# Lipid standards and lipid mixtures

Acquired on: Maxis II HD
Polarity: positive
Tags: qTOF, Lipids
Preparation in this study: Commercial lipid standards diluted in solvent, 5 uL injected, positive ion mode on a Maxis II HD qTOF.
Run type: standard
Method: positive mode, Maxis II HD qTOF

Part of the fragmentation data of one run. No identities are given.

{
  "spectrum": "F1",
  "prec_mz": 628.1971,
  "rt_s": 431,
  "peak_list": [[91.057,26],[223.065,60],[225.044,83],[285.009,49],[299.063,100],[300.064,25],[355.071,79],[356.071,26],[371.101,59],[445.123,19]]
}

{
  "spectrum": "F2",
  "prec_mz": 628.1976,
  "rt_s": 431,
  "peak_list": [[91.057,33],[167.057,29],[223.064,55],[225.044,100],[285.011,58],[299.062,57],[355.073,80],[356.071,20],[359.029,22],[371.103,47]]
}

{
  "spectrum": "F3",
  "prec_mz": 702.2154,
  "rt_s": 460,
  "peak_list": [[167.055,24],[223.065,51],[225.043,71],[285.011,62],[299.064,100],[355.071,78],[359.030,37],[371.102,49],[429.091,25],[445.124,23]]
}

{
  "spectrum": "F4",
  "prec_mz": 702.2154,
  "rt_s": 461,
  "peak_list": [[91.058,30],[167.054,28],[223.065,47],[225.043,71],[285.010,60],[299.061,100],[355.073,80],[359.030,30],[371.105,44],[429.088,29]]
}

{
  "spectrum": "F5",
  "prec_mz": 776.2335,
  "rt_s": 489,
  "peak_list": [[91.058,34],[223.063,36],[225.043,62],[285.011,54],[299.063,100],[300.062,30],[355.072,79],[359.029,49],[371.104,68],[429.092,29]]
}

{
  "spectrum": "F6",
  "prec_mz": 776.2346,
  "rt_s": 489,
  "peak_list": [[91.057,35],[223.064,56],[225.043,61],[285.011,53],[299.061,100],[355.070,83],[359.031,52],[371.104,62],[429.093,31],[445.123,26]]
}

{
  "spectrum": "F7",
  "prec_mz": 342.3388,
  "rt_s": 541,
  "peak_list": [[81.047,6],[81.068,2],[84.053,3],[95.085,3],[97.102,9],[109.103,3],[121.099,13],[150.136,2],[317.339,3],[342.340,100]]
}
